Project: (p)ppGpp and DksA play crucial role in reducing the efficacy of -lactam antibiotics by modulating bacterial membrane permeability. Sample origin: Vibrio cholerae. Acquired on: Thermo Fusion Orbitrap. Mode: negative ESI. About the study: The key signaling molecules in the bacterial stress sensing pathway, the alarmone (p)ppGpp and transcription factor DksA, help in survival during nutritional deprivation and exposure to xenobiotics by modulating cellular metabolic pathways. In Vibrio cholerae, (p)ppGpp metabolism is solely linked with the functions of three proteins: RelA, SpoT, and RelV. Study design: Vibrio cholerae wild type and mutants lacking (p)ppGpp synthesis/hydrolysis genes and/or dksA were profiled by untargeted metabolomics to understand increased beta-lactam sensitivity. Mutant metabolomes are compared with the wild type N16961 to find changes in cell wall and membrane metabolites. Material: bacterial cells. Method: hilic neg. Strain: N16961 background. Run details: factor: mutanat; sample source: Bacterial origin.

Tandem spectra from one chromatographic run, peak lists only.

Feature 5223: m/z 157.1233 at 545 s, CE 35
strong, above 30% of base peak: m/z 59.0135

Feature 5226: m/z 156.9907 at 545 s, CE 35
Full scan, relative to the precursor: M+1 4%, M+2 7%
strong, above 30% of base peak: m/z 59.0135

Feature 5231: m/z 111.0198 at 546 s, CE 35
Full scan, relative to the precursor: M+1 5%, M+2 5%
strong, above 30% of base peak: m/z 111.0194
medium, 10-30%: m/z 69.0947,92.1125,72.7650

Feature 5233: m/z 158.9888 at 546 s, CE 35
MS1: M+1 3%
strong, above 30% of base peak: m/z 59.0135
weak, below 10%: m/z 61.0176,60.0168,135.1693,152.1004,139.0199

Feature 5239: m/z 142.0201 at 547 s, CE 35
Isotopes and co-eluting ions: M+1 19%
strong, above 30% of base peak: m/z 59.0135
medium, 10-30%: m/z 60.0169
weak, below 10%: m/z 53.5035,54.0178,125.4559,86.6555,73.7564,58.8135

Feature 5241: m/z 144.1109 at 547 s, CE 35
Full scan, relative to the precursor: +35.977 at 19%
strong, above 30% of base peak: m/z 61.9878,85.3102,88.4068,50.7628,68.7837,57.8643
medium, 10-30%: m/z 130.2021,99.0928,62.5272,63.4059,51.3783

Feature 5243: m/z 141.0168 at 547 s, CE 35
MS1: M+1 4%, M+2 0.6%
strong, above 30% of base peak: m/z 59.0135

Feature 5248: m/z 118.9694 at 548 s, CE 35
strong, above 30% of base peak: m/z 59.0135

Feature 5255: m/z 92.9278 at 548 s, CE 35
strong, above 30% of base peak: m/z 65.0141,59.0135,70.0642,79.9280

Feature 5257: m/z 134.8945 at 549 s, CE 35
strong, above 30% of base peak: m/z 59.0134,134.8940
medium, 10-30%: m/z 99.9254

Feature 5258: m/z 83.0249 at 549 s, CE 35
strong, above 30% of base peak: m/z 83.0246,55.2718,79.4876,63.2056

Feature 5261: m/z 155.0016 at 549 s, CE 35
strong, above 30% of base peak: m/z 59.0135
weak, below 10%: m/z 76.9695

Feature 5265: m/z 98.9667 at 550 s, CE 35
strong, above 30% of base peak: m/z 60.9928,59.0133
medium, 10-30%: m/z 69.8643,72.4807,83.2558,70.2286,86.4248,64.6888,72.1476,76.9605

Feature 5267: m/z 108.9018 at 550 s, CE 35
strong, above 30% of base peak: m/z 67.0297,88.8726,79.9660,57.9197,77.0465

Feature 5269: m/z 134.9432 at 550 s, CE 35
strong, above 30% of base peak: m/z 59.0135,92.0247,99.9252,66.9909,63.9185,54.8946

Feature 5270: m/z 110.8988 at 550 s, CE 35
strong, above 30% of base peak: m/z 68.0375,85.8686,85.2806,59.2118,89.6388

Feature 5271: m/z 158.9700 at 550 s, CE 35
strong, above 30% of base peak: m/z 59.0135
weak, below 10%: m/z 61.0176,60.0167,80.9369,63.0435

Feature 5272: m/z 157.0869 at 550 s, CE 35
strong, above 30% of base peak: m/z 59.0135

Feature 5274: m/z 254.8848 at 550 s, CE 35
strong, above 30% of base peak: m/z 59.0135
weak, below 10%: m/z 156.9905,116.9718,117.8824,176.8382,134.8461,223.0048,58.0139,70.0123

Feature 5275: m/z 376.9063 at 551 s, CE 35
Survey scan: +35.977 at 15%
strong, above 30% of base peak: m/z 59.0135,141.0165
medium, 10-30%: m/z 149.9965,146.9900,149.9902,62.9003,74.1059,149.9775

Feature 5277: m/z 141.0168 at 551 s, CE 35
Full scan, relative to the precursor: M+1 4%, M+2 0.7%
strong, above 30% of base peak: m/z 59.0135
weak, below 10%: m/z 78.9184

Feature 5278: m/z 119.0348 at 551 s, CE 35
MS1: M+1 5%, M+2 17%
strong, above 30% of base peak: m/z 59.0135

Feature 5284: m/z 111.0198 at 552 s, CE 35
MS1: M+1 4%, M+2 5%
strong, above 30% of base peak: m/z 111.0194,58.2217,63.1557,63.4254,71.7536,94.5483,74.2170,84.5348
medium, 10-30%: m/z 93.8276,50.3062,67.5007

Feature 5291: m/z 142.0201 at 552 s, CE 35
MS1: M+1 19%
strong, above 30% of base peak: m/z 59.0135
medium, 10-30%: m/z 60.0169
weak, below 10%: m/z 50.7098,106.5662

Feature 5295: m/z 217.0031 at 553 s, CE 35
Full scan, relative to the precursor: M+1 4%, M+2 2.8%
strong, above 30% of base peak: m/z 59.0135,174.9925
medium, 10-30%: m/z 54.9048
weak, below 10%: m/z 60.0396

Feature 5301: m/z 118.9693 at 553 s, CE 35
strong, above 30% of base peak: m/z 59.0135

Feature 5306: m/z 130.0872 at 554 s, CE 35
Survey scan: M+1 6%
strong, above 30% of base peak: m/z 130.0869,101.6681,90.6351,56.9103,126.6170,113.7650,51.1858,122.6829

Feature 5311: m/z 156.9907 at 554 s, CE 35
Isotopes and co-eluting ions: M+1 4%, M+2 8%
strong, above 30% of base peak: m/z 59.0135

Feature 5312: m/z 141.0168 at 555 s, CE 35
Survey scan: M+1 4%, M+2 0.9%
strong, above 30% of base peak: m/z 59.0135

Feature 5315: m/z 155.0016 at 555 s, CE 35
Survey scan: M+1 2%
strong, above 30% of base peak: m/z 59.0135
weak, below 10%: m/z 76.9697
